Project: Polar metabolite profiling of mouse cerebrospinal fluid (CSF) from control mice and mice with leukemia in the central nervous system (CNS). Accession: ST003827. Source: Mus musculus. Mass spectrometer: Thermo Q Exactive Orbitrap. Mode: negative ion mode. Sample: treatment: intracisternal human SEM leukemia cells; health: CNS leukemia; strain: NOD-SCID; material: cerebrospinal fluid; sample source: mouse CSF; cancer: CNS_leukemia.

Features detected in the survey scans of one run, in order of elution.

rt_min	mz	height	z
10.84	105.048	1.0e6	-
10.84	179.008	9.5e5	-
10.84	292.020	5.5e5	-
10.84	280.978	5.3e5	-
10.84	76.970	5.3e5	-
10.84	351.027	5.0e5	-
10.84	362.029	4.8e5	-
10.84	378.962	4.7e5	-
10.87	146.046	1.4e6	-
10.87	78.959	1.2e6	-
10.87	366.009	1.0e6	-
10.87	273.073	8.6e5	-
10.87	345.058	7.7e5	-
10.87	334.019	5.8e5	-
10.87	231.015	5.4e5	-
10.87	378.049	5.4e5	1
10.87	482.059	4.9e5	-
10.87	444.063	4.7e5	-
10.87	166.054	4.6e5	-
10.87	219.175	4.5e5	-
10.90	236.041	4.6e6	1
10.90	421.043	2.6e6	-
10.90	142.981	1.2e6	-
10.90	414.053	1.1e6	-
10.90	201.040	6.6e5	-
10.90	130.051	5.4e5	-
10.90	408.060	5.1e5	-
10.90	131.035	4.9e5	-
10.90	219.015	4.5e5	-
10.91	522.976	8.2e5	-
10.91	451.053	6.9e5	-
10.92	134.046	4.0e6	-
10.92	392.028	2.9e6	-
10.92	321.047	2.1e6	1
10.92	393.068	1.8e6	-
10.92	385.042	1.6e6	-
10.92	161.046	1.6e6	-
10.92	453.033	1.1e6	-
10.92	365.017	1.1e6	-
10.92	104.990	8.9e5	-
10.92	391.032	8.1e5	-
10.92	233.030	7.7e5	-
10.92	215.033	7.1e5	-
10.92	507.044	6.2e5	-
10.92	112.040	5.7e5	-
10.92	286.919	5.6e5	-
10.92	264.072	5.1e5	-
10.92	417.067	4.6e5	-
10.94	275.041	1.2e6	-
10.94	243.015	7.2e5	-
10.95	275.013	5.1e6	1
10.95	572.978	4.5e6	-
10.95	364.991	4.1e6	-
10.95	259.984	3.0e6	-
10.95	206.031	2.3e6	-
10.95	602.988	2.3e6	-
10.95	426.938	2.3e6	-
10.95	198.986	2.2e6	-
10.95	152.989	2.0e6	-
10.95	320.031	1.8e6	-
10.95	350.976	1.8e6	-
10.95	276.987	1.7e6	-
10.95	105.023	1.6e6	-
10.95	376.999	1.5e6	-
10.95	381.049	1.4e6	-
10.95	363.038	1.3e6	-
10.95	260.993	1.3e6	-
10.95	407.009	1.3e6	-
10.95	249.042	1.1e6	-
10.95	146.009	9.8e5	-
10.95	321.985	8.6e5	-
10.95	110.991	8.2e5	-
10.95	146.994	7.7e5	-
10.95	333.019	7.7e5	-
10.95	74.025	7.5e5	-
10.95	294.083	7.3e5	-
10.95	492.942	7.1e5	-
10.95	221.030	6.5e5	-
10.95	229.959	6.4e5	-
10.95	274.057	6.4e5	-
10.95	181.061	6.4e5	-
10.95	120.067	6.3e5	-
10.95	244.046	6.2e5	-
10.95	269.039	5.8e5	-
10.95	177.040	5.8e5	-
10.95	297.883	5.8e5	-
10.95	458.040	5.8e5	-
10.95	155.035	4.8e5	-
10.95	135.986	4.7e5	-
10.95	305.032	4.7e5	-
10.95	174.041	4.5e5	-
10.98	407.028	4.0e6	1
10.98	452.049	2.5e6	1
10.98	426.982	1.6e6	-
10.98	277.037	1.1e6	-
10.98	149.009	9.5e5	-
10.98	406.031	8.3e5	-
10.98	197.977	8.0e5	-
10.98	497.059	5.3e5	-
10.98	193.062	5.0e5	-
